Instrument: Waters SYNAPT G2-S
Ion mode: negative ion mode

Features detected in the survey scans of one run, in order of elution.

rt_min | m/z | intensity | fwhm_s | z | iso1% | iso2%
4.40 | 407.194 | 6.7e2 | 6 | - | - | -
4.40 | 194.927 | 6.1e2 | 61 | - | - | -
4.40 | 386.152 | 4.9e2 | 11 | - | - | -
4.40 | 277.165 | 3.7e2 | 7 | - | - | -
4.43 | 321.155 | 3.5e3 | 5 | 1 | 7 | -
4.43 | 485.167 | 1.5e3 | 5 | 1 | 28 | -
4.43 | 327.108 | 9.0e2 | 8 | - | - | -
4.43 | 245.139 | 7.5e2 | 9 | - | - | -
4.43 | 489.065 | 7.2e2 | 6 | - | - | -
4.43 | 325.166 | 4.2e2 | 6 | - | - | -
4.43 | 186.113 | 4.1e2 | 7 | - | - | -
4.43 | 223.061 | 3.7e2 | 8 | - | - | -
4.43 | 465.200 | 3.7e2 | 6 | - | - | -
4.43 | 199.005 | 3.0e2 | 8 | - | - | -
4.44 | 380.175 | 2.0e3 | 15 | 1 | 26 | 9
4.44 | 529.138 | 1.0e3 | 6 | 1 | 29 | -
4.44 | 260.990 | 7.0e2 | 29 | - | - | -
4.44 | 265.145 | 5.7e2 | 7 | - | - | -
4.44 | 409.207 | 5.2e2 | 7 | - | - | -
4.44 | 236.092 | 5.1e2 | 17 | - | - | -
4.44 | 256.155 | 4.8e2 | 9 | - | - | -
4.44 | 238.891 | 4.7e2 | 11 | - | - | -
4.44 | 306.138 | 4.4e2 | 6 | - | - | -
4.44 | 555.117 | 2.9e2 | 46 | - | - | -
4.46 | 435.224 | 3.4e3 | 4 | 1 | 16 | -
4.46 | 223.098 | 6.6e2 | 6 | - | - | -
4.46 | 231.124 | 6.2e2 | 12 | - | - | -
4.46 | 633.294 | 5.9e2 | 4 | - | - | -
4.46 | 373.187 | 5.3e2 | 7 | - | - | -
4.46 | 533.191 | 4.9e2 | 5 | - | - | -
4.46 | 401.145 | 4.3e2 | 7 | - | - | -
4.46 | 260.873 | 4.0e2 | 10 | - | - | -
4.46 | 529.132 | 3.8e2 | 8 | - | - | -
4.46 | 186.929 | 3.1e2 | 8 | - | - | -
4.46 | 696.181 | 2.9e2 | 13 | - | - | -
4.48 | 203.128 | 3.8e3 | 4 | - | - | -
4.48 | 254.104 | 1.4e3 | 4 | - | - | -
4.48 | 185.118 | 1.3e3 | 5 | - | - | -
4.48 | 433.209 | 1.0e3 | 5 | - | - | -
4.48 | 425.145 | 9.2e2 | 6 | - | - | -
